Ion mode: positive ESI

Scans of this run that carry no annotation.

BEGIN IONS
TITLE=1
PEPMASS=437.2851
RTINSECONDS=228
99.0425 4
133.0823 6
165.0932 4
177.1096 4
205.1201 4
213.1392 3
217.1438 3
233.0654 4
237.1501 4
275.1477 4
375.1911 4
377.2333 4
417.2706 4
419.1979 4
419.2805 8
435.2359 28
435.2683 39
437.2858 100
END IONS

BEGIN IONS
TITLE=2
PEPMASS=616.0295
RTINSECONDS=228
89.0563 41
133.0838 100
133.1044 36
155.1012 35
166.0918 42
177.1121 52
188.1018 44
190.1207 30
225.9296 32
228.9119 31
243.1535 29
311.9455 28
329.9587 37
393.9661 40
455.9875 33
457.9819 28
475.9913 48
540.0055 45
END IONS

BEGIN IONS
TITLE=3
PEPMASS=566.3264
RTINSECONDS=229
89.0579 9
133.0818 4
146.0935 5
173.1133 5
177.1063 6
191.0697 5
210.1119 5
218.1256 6
224.1326 5
283.1653 4
307.1647 5
339.1257 5
563.3139 13
563.3538 14
563.8204 8
564.2939 6
564.3668 6
566.3244 100
END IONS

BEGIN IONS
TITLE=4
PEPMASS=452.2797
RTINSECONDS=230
89.0555 29
158.0882 19
173.0960 24
194.1029 22
197.1183 19
239.1339 28
335.1839 100
336.1827 23
377.1939 27
393.2195 25
394.2259 29
433.2527 67
434.2512 32
449.2268 58
449.2448 48
449.3612 23
449.8955 20
450.2400 38
END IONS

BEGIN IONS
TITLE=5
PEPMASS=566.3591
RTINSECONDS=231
89.0563 79
133.0834 55
134.0898 21
169.1151 20
177.1097 100
179.0717 21
181.0473 26
213.1429 23
214.1175 27
221.1357 28
228.1487 26
235.1549 27
392.2004 24
563.2761 40
563.3568 90
564.2880 36
564.3186 43
564.3538 24
END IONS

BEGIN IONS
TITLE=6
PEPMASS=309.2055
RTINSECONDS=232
99.0419 21
133.1028 31
147.0838 11
167.1049 12
170.0855 11
183.0813 12
209.1487 19
211.1354 15
223.1345 37
263.0838 21
266.1471 12
286.0485 20
291.1518 12
291.1971 23
293.2124 14
307.1737 29
307.2032 28
309.2076 100
END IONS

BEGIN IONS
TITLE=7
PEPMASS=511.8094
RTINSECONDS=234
80.0522 21
87.0423 23
89.0576 100
102.0651 33
111.0702 16
124.0804 65
133.0848 72
134.0723 16
144.0748 18
146.0932 31
155.0985 39
168.1060 19
177.1101 57
199.1261 17
221.1409 17
509.2780 32
509.3055 30
510.2822 17
END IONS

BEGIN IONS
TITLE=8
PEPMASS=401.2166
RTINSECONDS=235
97.0978 16
103.0405 10
111.0746 10
152.0624 11
155.1099 10
177.1113 11
189.1130 13
213.1110 10
227.1284 13
271.0761 11
283.1603 14
324.6551 11
365.2846 13
367.9945 15
385.2227 19
399.2256 16
399.3110 12
401.2191 100
END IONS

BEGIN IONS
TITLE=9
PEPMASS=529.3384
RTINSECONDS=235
87.0399 28
89.0574 100
102.0650 42
103.0727 19
111.0696 20
133.0852 76
146.0923 30
177.1107 71
183.1049 22
188.0992 17
190.1163 36
221.1386 51
509.3057 27
526.2989 25
526.8115 25
527.2782 29
527.3124 27
527.8017 19
END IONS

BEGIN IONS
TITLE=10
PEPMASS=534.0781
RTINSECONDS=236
87.0421 22
89.0576 97
95.0852 20
102.0670 27
124.0782 57
131.0688 31
133.0841 100
137.0601 16
146.0927 40
155.0995 29
168.1060 11
177.1107 59
188.1007 16
199.1234 24
221.1375 38
243.1496 25
531.2467 17
531.2894 33
END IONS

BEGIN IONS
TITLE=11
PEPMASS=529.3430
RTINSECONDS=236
87.0425 50
89.0563 61
102.0635 22
105.0742 15
125.0940 19
133.0865 100
151.0690 15
155.0991 24
175.0857 30
177.1148 42
233.0988 15
367.1836 16
473.2857 16
526.3022 42
526.8030 19
527.2413 34
527.2963 33
527.6352 24
END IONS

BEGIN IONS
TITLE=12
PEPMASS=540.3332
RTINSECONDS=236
79.0510 11
89.0570 52
102.0666 16
124.0815 15
133.0875 31
144.0782 24
155.0985 22
177.1101 55
180.1071 12
199.1261 14
210.1134 29
261.1150 10
265.1608 14
387.1923 12
507.2425 10
537.3331 100
538.2958 23
538.3357 45
END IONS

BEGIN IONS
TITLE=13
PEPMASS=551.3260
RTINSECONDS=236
87.0418 7
89.0569 52
102.0644 12
115.0731 8
124.0785 15
133.0851 33
155.0993 8
168.1055 7
177.1109 38
188.1026 9
232.1308 9
335.1724 7
393.1267 6
491.2615 6
548.3145 15
548.8069 7
549.3102 33
551.3209 100
END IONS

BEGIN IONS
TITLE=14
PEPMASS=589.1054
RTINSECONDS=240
89.0578 96
102.0661 24
117.0886 16
124.0802 58
133.0857 100
146.0930 41
155.0983 36
168.1064 27
177.1117 47
178.1129 12
185.7796 12
199.1260 46
221.1342 21
243.1483 20
243.1772 12
265.1636 12
558.0187 11
587.3035 15
END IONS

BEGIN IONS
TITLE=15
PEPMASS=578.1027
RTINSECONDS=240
80.0519 21
87.0435 26
89.0581 54
102.0619 19
124.0797 36
133.0852 100
143.1048 17
146.0942 37
175.1143 16
177.1087 46
199.1232 45
221.1026 19
353.2307 16
387.2000 20
393.2292 17
575.3323 29
576.3199 35
576.3695 21
END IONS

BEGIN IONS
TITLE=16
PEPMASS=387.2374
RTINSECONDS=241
97.0986 16
99.0410 14
125.0948 19
184.0725 19
189.1127 19
191.1078 13
196.0918 12
207.0625 10
216.1581 13
228.1077 11
233.1254 10
277.1762 11
345.2036 10
349.2446 14
369.2314 12
371.2503 11
377.1588 9
387.2374 100
END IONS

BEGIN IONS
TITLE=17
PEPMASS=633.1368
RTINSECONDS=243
80.0529 15
87.0431 21
89.0585 47
102.0662 19
124.0794 24
133.0847 100
155.0993 23
168.1063 14
177.1119 64
190.1166 16
219.1243 11
221.1361 34
243.1467 16
371.2172 12
419.2465 11
630.3345 13
630.3724 11
631.3467 29
END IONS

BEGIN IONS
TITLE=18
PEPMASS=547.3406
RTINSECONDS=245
87.0426 33
89.0573 100
101.0577 23
102.0634 22
133.0869 58
153.0930 21
155.0997 26
177.1093 38
219.1112 22
221.1460 28
232.1364 27
249.1156 31
359.1870 26
433.2325 26
491.2738 23
510.2946 21
537.3046 33
545.2694 57
END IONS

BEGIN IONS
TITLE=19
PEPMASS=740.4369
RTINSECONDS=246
174.1528 8
184.0731 100
190.0929 6
271.0946 6
328.1403 10
377.1913 6
465.2409 7
475.1651 7
497.9739 6
502.1869 6
519.2059 6
532.7097 8
662.2942 6
705.4025 9
707.1955 7
737.3954 9
737.4413 8
740.4340 54
END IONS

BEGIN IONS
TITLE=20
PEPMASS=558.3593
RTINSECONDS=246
80.0502 32
89.0581 87
102.0646 43
124.0781 23
133.0841 100
155.1004 20
157.0788 18
166.0897 34
177.1124 52
184.1214 26
207.1048 18
209.1539 20
389.2274 21
423.7458 18
505.3105 21
539.2944 19
555.2711 22
555.3423 29
END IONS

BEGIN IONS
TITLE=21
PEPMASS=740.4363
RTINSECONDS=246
89.0574 6
111.0765 9
184.0720 100
228.0616 6
365.1797 7
373.1987 9
424.1299 6
458.2583 6
655.4897 6
663.3539 6
692.2922 6
722.4142 10
723.4388 6
737.3512 11
737.4448 14
738.3720 9
738.4119 14
740.4333 93
END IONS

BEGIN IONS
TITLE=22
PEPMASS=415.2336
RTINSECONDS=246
97.0989 16
113.0935 9
125.0947 12
147.0808 8
150.0598 9
167.1084 10
187.1221 8
189.0676 9
189.1080 9
227.1337 17
261.1303 10
267.1745 9
273.1496 10
274.8380 9
397.2344 9
399.1877 10
413.2211 17
415.2358 100
END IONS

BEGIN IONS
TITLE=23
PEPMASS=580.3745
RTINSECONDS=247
89.0580 22
133.0868 19
137.1077 16
147.0449 24
184.0736 25
191.1301 17
199.1275 17
208.1271 16
238.0841 17
245.1404 17
279.1608 20
463.2646 28
465.2710 26
544.3205 21
547.3260 16
561.3363 18
577.3360 100
578.3383 47
END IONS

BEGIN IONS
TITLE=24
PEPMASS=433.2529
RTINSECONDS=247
83.0856 4
97.0987 9
125.0938 23
153.0944 4
171.0998 21
189.1099 8
227.1269 61
228.1272 8
245.1380 100
246.1414 8
247.1431 3
377.2383 4
397.2184 17
415.2319 38
416.2333 6
431.2019 4
431.2341 7
433.2590 36
END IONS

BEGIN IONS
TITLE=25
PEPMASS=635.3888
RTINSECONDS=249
89.0610 25
99.0792 34
123.1203 27
129.0524 22
183.0990 20
184.0730 29
193.1164 21
199.1284 31
245.1474 28
253.1457 19
349.1972 27
355.1527 19
399.1136 22
467.2887 23
535.3292 20
631.8671 24
633.3181 40
633.3611 100
END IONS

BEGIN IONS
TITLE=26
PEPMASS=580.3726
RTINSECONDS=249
89.0577 60
123.0392 21
124.0762 21
133.0597 24
133.0844 39
168.1060 18
261.1556 23
267.1531 19
337.1846 21
379.2002 18
387.2399 18
461.2520 19
465.2873 20
466.2794 23
561.3413 22
577.2969 45
577.3416 100
578.3302 39
END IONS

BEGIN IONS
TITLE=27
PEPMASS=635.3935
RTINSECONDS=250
133.0869 20
177.1129 24
181.1221 28
205.1124 26
221.1423 16
265.1581 19
291.1530 17
349.7154 18
375.1727 17
429.2578 20
449.2491 18
521.2638 16
601.3496 18
615.6638 18
624.6885 17
632.3676 27
633.2959 20
633.3605 100
END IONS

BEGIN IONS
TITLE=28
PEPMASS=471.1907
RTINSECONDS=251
123.0778 8
133.0856 11
155.1049 12
157.0796 10
175.0882 7
227.0542 13
227.1312 11
245.0697 11
251.1273 9
301.0947 11
308.0814 9
415.2186 7
435.2770 15
455.2322 18
463.7621 9
468.2663 21
469.2541 13
471.1919 100
END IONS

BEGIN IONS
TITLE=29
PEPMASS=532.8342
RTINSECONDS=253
89.0565 44
115.0767 37
155.1009 28
157.0850 34
166.0889 27
177.1128 26
199.1018 30
227.1357 28
251.1358 33
261.1150 29
331.1551 34
341.2214 34
348.1591 37
377.1917 44
474.2463 34
530.3149 29
531.2582 63
531.2950 100
END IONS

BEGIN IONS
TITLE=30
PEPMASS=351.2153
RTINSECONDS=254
93.0674 6
107.0825 8
149.0895 7
161.0983 6
168.1017 10
172.1168 6
174.1425 8
187.1187 7
195.0643 6
195.1016 8
231.1324 6
243.1413 6
269.1904 9
286.1396 7
333.1202 6
343.1331 7
349.2060 14
351.2133 100
END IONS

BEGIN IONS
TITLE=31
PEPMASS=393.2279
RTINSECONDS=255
119.0919 8
121.0997 21
127.1070 11
129.0508 8
133.0729 9
149.0707 8
179.1366 9
215.1480 9
225.1217 8
257.1844 8
277.2226 8
278.1514 12
375.2209 8
375.2481 10
381.1608 8
391.2079 17
391.2423 24
393.2237 100
END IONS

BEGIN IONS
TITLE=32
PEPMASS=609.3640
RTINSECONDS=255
89.0594 19
133.0815 19
167.1136 12
177.1129 14
186.1736 12
189.1159 14
227.1280 11
263.2052 13
292.0998 11
367.2125 13
545.3248 12
606.3323 33
606.3847 12
606.8915 19
607.3153 55
607.3373 56
607.4131 15
609.3622 100
END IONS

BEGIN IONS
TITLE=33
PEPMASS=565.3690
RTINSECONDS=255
89.0570 42
111.0790 25
117.0899 14
124.0823 11
133.0824 12
141.0884 11
177.1107 12
245.1409 14
305.6782 11
325.1634 12
349.1584 11
449.2366 11
462.2721 11
515.2875 17
562.3175 13
563.2934 33
563.3558 100
565.3732 99
END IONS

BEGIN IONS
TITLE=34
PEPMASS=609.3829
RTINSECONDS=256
89.0583 57
101.0562 30
125.0968 18
133.0612 23
133.0834 37
151.1093 29
173.1205 20
198.1368 19
206.1683 20
243.1178 24
420.2462 22
421.2158 22
463.2498 20
573.3512 25
606.2957 45
606.3468 54
607.2993 48
607.3510 100
END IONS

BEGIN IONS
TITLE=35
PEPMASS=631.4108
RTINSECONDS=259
89.0576 94
113.0643 55
115.0643 40
117.0905 53
133.0844 54
134.0979 38
173.1161 65
177.1128 81
184.0745 49
185.1382 37
251.1706 43
445.2200 43
582.3187 49
595.3534 44
628.3187 72
628.3546 76
629.3189 100
629.3737 57
END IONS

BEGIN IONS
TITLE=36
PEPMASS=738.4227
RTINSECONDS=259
130.0999 9
141.0904 11
163.0710 12
184.0720 100
245.1383 15
297.1605 15
351.2095 16
361.1155 10
506.7433 12
534.9035 9
594.2045 11
620.1247 9
671.3563 9
714.7160 9
735.3955 23
736.3604 14
736.4326 14
738.4208 81
END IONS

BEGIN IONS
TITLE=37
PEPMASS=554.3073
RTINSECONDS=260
109.0612 12
116.0797 12
133.0805 16
151.1109 12
177.1118 14
179.1026 12
183.1028 21
184.0721 100
185.0768 14
229.1215 13
305.1602 12
335.1791 15
401.2185 39
515.2377 13
551.3171 53
552.3174 25
552.3839 13
554.3084 35
END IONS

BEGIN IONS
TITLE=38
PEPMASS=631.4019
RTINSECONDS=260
89.0583 100
133.0828 36
152.1015 24
177.1142 49
209.0502 26
225.1529 25
250.1069 24
263.1565 24
291.1602 30
303.6708 25
321.2079 27
363.2191 24
431.2422 23
613.4008 26
628.3007 31
629.2900 40
629.3262 64
629.6897 23
END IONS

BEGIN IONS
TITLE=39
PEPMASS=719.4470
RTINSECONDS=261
89.0572 57
118.0990 49
148.1020 49
153.0918 54
167.1065 55
223.1337 54
241.1297 51
269.1704 54
281.0641 51
284.0933 51
386.9384 64
433.2494 54
449.2566 62
557.1996 52
684.7706 55
691.7704 54
716.9218 61
717.4018 100
END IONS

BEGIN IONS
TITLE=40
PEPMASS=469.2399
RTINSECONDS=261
89.0556 12
99.0399 16
101.0552 15
127.1097 11
133.0866 9
164.0752 10
215.0634 10
227.1270 17
259.1516 10
265.1447 13
298.1577 10
315.1786 12
410.2952 11
431.2288 9
442.2209 12
467.2215 25
467.2562 23
469.2411 100
END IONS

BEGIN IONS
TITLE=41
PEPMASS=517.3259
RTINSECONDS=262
81.0665 41
83.0820 34
89.0570 67
143.1042 41
177.0890 41
207.1013 52
219.1366 40
245.1368 53
251.1215 52
361.2361 33
373.1540 67
387.2318 37
495.2881 37
501.3062 34
503.3411 36
515.2170 44
515.2649 66
515.3021 100
END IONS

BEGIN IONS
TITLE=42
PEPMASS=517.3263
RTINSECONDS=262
80.0532 37
89.0631 34
103.0425 34
115.0758 34
133.0826 45
191.1414 26
194.1009 27
229.0743 26
243.0772 24
245.1242 30
265.1649 40
293.1398 28
321.1353 27
349.1872 27
357.2026 25
359.2071 27
459.2736 33
515.2966 100
END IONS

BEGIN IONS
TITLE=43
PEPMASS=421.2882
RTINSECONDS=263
101.0589 7
123.0421 21
207.0954 10
233.1757 10
239.0540 9
251.0466 9
261.1384 12
265.1527 8
266.0787 9
268.1539 8
331.2216 8
403.3086 7
405.2217 8
411.1828 8
417.1614 10
419.2410 88
419.2704 67
421.2922 100
END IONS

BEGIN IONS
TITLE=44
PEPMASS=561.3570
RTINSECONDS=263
89.0579 48
133.0852 63
191.1246 32
195.1054 31
199.0858 28
205.0835 35
207.0649 32
239.8015 25
254.1350 29
318.2955 25
361.2488 27
363.1750 25
479.2494 34
509.2899 35
527.3077 38
558.3168 32
559.2816 50
559.3333 100
END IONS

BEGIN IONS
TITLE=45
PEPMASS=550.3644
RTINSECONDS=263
89.0555 78
97.0627 23
115.0739 36
133.0850 49
183.0867 28
184.0722 77
227.1319 26
309.1696 27
333.2057 24
335.1898 42
493.2792 25
503.3134 26
547.2870 100
547.3237 75
547.3619 77
548.3241 54
548.6370 29
550.3713 44
END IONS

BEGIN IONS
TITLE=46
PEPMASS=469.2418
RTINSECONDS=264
85.0622 17
111.0773 14
133.0997 19
161.0939 17
166.0872 20
214.1273 20
215.1439 14
227.1436 17
237.1455 12
270.7835 12
321.1798 14
323.2047 12
401.2727 12
449.2921 17
466.2919 15
467.2517 16
467.2971 16
469.2460 100
END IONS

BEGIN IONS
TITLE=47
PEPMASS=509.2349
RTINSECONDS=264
88.0407 13
89.0577 35
133.0846 31
137.0946 13
165.0876 14
173.0844 13
177.1114 14
196.1199 13
237.1310 15
251.1294 13
256.1736 15
342.1961 13
351.1848 16
506.3140 29
506.8060 37
507.2575 61
507.3167 36
509.2368 100
END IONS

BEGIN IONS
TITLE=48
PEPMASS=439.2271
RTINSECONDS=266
119.0834 5
123.1103 4
139.1104 9
141.0929 5
211.0925 6
227.1282 7
235.1259 6
239.1203 5
246.1471 5
267.1197 5
294.1107 6
319.1964 4
421.2686 5
423.1262 9
436.2712 15
437.2163 6
437.2589 12
439.2296 100
END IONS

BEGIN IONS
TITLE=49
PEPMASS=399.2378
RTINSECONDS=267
97.0990 18
109.1010 11
125.1013 15
143.0962 12
148.1198 13
165.0868 11
173.1380 12
193.1236 18
207.1421 11
211.1324 15
227.1310 18
241.1060 11
281.1092 12
335.2229 12
339.1815 12
363.2639 12
381.1480 19
399.2339 100
END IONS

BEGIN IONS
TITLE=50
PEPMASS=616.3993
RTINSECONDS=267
227.1262 39
227.9245 49
229.9165 47
243.9436 45
245.9372 64
250.9131 57
254.9225 42
267.9381 46
274.9320 46
311.9452 52
331.9530 41
351.9600 45
393.9683 54
413.9791 47
477.9886 65
540.0060 100
558.0182 79
613.3231 64
END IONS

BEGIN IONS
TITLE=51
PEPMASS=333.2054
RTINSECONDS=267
113.0978 10
119.0841 13
132.0828 9
140.9176 8
155.0799 9
165.1285 8
173.1359 15
175.0962 10
203.1009 9
205.1246 10
212.1445 13
233.0728 9
259.2046 20
277.2189 10
279.2243 10
291.0787 9
331.1829 32
333.2028 100
END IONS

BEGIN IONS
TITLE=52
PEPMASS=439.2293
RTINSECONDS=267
139.1107 6
156.1051 4
192.1028 5
197.0970 4
240.1548 4
263.1026 7
290.0673 4
295.1191 4
339.1789 5
418.0043 4
420.2786 6
423.1257 4
424.1205 4
436.2749 7
436.3081 5
437.2138 12
437.2758 19
439.2278 100
END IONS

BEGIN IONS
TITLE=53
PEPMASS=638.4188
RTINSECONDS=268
133.0839 48
153.0890 12
188.1027 12
191.1289 18
221.1351 14
265.1725 16
285.1837 12
285.6977 14
328.0756 13
351.1499 14
399.2127 12
425.2351 13
452.2772 12
453.1996 18
603.3710 12
635.3769 100
636.3227 18
636.3729 41
END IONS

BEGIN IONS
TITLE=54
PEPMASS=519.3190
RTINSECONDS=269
153.0966 21
177.1109 31
207.1310 22
217.1442 42
231.1283 30
235.0849 24
251.1219 21
299.1236 23
308.6774 20
342.1346 22
355.2147 24
359.2148 48
373.2183 25
404.2607 24
483.2891 22
501.3225 42
516.2932 45
517.3159 100
END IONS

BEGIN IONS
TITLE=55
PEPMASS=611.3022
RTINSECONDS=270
124.0763 15
133.0828 23
139.1089 12
177.1089 17
183.0292 16
222.1243 11
237.1360 12
241.1454 10
245.1375 15
261.1258 12
307.1199 11
579.3260 10
608.3434 27
608.3879 11
608.8459 15
609.3240 48
609.3553 33
611.3059 100
END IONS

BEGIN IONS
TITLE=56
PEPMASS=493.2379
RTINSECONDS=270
123.0777 5
124.0806 8
125.0936 6
127.1204 6
133.0839 13
183.1130 7
199.1123 7
249.1066 18
259.1331 6
305.1349 13
337.1537 6
349.2080 6
473.3225 7
477.3127 12
490.2858 10
491.2657 12
491.2988 16
493.2414 100
END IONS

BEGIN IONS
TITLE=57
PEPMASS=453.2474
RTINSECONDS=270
89.0573 12
123.0725 8
155.1001 12
163.1089 15
166.0916 9
191.1200 8
209.1158 15
225.1123 8
227.1279 8
237.1026 9
273.1487 9
400.2248 9
419.2489 9
445.2237 9
451.0120 9
451.1873 9
451.2613 42
453.2418 100
END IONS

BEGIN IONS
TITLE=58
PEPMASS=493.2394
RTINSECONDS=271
133.0955 5
139.0723 3
143.1058 5
149.1044 3
155.0996 4
159.1173 4
249.1096 4
249.1492 4
263.1570 4
305.1399 5
313.1778 3
361.2356 4
473.2758 3
490.2433 3
490.2749 5
491.2552 10
491.2980 25
493.2428 100
END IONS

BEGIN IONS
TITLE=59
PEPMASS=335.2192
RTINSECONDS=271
95.0483 11
95.0843 10
113.0905 14
123.1170 9
129.0751 12
163.1101 10
170.0772 10
204.0729 13
231.1409 10
232.9356 12
251.0874 14
289.2038 11
302.1938 9
319.1199 9
319.1715 10
333.1708 19
333.2036 29
335.2221 100
END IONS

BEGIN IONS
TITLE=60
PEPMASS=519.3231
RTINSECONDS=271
131.0842 7
133.0870 6
265.0748 7
299.1984 6
313.2112 8
335.1799 7
363.1653 7
387.2393 15
417.2510 7
461.2868 10
500.2540 8
501.3072 8
501.3234 9
503.3370 10
514.2930 6
517.2791 30
517.3192 37
519.3278 100
END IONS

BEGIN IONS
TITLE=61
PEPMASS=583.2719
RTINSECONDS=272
129.0848 15
135.0794 17
165.0884 15
173.1162 19
181.1168 14
183.1021 15
197.0808 18
253.1430 15
409.1773 21
527.3031 14
558.0075 15
579.3245 17
579.9979 25
580.3456 75
580.6647 15
581.2891 39
581.3342 34
583.2751 100
END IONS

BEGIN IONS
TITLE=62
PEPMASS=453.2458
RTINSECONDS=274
95.0471 9
99.0817 7
146.0950 7
155.1039 7
183.0825 6
201.0505 7
227.1234 14
261.1776 6
265.1476 6
293.1677 7
355.1541 7
397.2098 6
422.2449 7
435.2296 6
444.2360 7
444.4577 6
451.2611 31
453.2497 100
END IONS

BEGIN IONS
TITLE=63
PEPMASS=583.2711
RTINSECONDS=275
89.0578 22
133.0837 31
146.0887 16
165.0888 19
177.1147 13
191.1245 15
209.1384 14
223.1408 13
268.1414 14
539.2617 16
550.4818 13
579.8567 15
580.3476 39
580.6739 19
580.8437 14
581.3156 38
581.3667 21
583.2747 100
END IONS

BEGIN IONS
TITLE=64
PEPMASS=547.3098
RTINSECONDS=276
117.0888 25
133.0825 26
139.0771 33
157.0862 57
213.1106 59
227.1273 52
245.1431 29
341.1922 32
355.2097 60
359.1932 43
373.2243 100
387.2000 32
401.2169 48
511.2864 42
512.2983 37
529.3007 100
530.3044 33
545.3445 77
END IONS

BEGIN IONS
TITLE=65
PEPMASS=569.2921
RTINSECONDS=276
99.0419 5
117.0811 4
125.0940 8
163.1102 5
173.1159 5
177.1095 8
191.1282 4
214.1323 5
275.1665 5
305.1278 4
307.1511 5
383.1823 7
395.2058 5
510.2940 4
535.3187 6
566.3773 10
567.3106 29
569.2928 100
END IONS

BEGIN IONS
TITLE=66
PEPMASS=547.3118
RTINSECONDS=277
125.0923 36
155.0971 34
157.0865 33
213.1121 31
227.1251 52
231.1209 38
245.1393 36
341.2027 33
359.2062 23
369.2260 31
373.2283 41
387.2053 52
387.2343 49
529.2978 100
530.2986 28
545.3086 27
545.3481 33
547.3039 58
END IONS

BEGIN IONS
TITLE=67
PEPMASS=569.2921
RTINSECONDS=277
89.0564 9
101.0579 5
102.0645 5
133.0794 6
163.1082 5
209.1564 4
305.1515 4
349.1989 5
381.1846 11
409.1862 6
409.2172 6
533.3051 5
535.2515 4
551.3197 5
566.3636 8
566.4695 4
567.3065 18
569.2923 100
END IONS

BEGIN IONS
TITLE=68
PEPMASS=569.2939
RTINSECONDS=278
93.0674 6
109.0637 7
123.0429 6
133.0840 24
153.1038 6
171.0992 9
177.0902 8
219.1396 9
267.1128 6
329.1741 7
381.1857 10
397.1415 7
553.3255 7
566.3104 6
566.3447 10
566.3688 10
567.3076 30
569.2930 100
END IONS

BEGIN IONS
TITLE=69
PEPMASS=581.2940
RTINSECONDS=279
89.0574 8
133.0896 9
151.0708 9
191.1261 11
205.1377 9
267.1560 8
283.1645 9
371.1979 9
467.2299 9
477.2744 9
505.2754 8
549.3039 7
566.2459 9
578.3386 35
578.8433 9
579.2671 14
579.3508 100
581.2947 70
END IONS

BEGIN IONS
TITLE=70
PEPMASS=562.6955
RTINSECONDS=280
87.0420 74
89.0569 100
97.0630 36
99.0402 29
131.0864 29
133.0801 40
136.0755 29
155.0987 30
173.1206 30
177.1136 34
187.1078 32
191.1440 30
199.1234 38
279.1792 35
293.1800 29
553.8171 40
559.3315 85
560.3340 42
END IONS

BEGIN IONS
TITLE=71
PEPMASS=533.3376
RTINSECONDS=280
89.0557 37
115.0727 25
125.0940 30
177.1117 24
245.1360 32
345.2225 26
355.2136 56
359.2406 22
369.2231 24
373.2222 53
387.2430 47
497.3027 34
515.3198 87
516.3248 21
518.3265 34
519.3373 28
531.2983 72
533.3297 100
END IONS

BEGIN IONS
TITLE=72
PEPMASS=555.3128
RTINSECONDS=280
89.0586 5
125.0932 6
143.1057 9
173.1012 5
177.1133 10
181.1240 5
193.1167 5
295.1854 5
336.0993 7
367.2092 7
395.2021 10
396.2071 8
479.2889 5
491.0719 6
535.3213 7
552.3170 20
553.3367 18
555.3165 100
END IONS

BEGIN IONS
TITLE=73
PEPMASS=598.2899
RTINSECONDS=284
89.0568 45
101.0558 29
124.0805 23
131.0676 24
133.0815 27
177.1208 20
189.1154 23
197.0827 23
197.1308 27
231.1778 23
385.2232 25
409.1772 51
437.2127 25
595.3123 59
595.3646 66
596.3024 34
596.3603 27
598.2886 100
END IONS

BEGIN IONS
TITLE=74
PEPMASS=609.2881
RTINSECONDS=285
89.0574 15
133.0834 7
177.1127 7
177.1355 6
184.0776 10
199.1547 4
209.0867 5
227.1275 7
265.1369 5
297.1743 4
421.1864 12
454.2004 5
589.3358 6
606.4023 8
607.2670 5
607.3397 20
607.3961 6
609.2864 100
END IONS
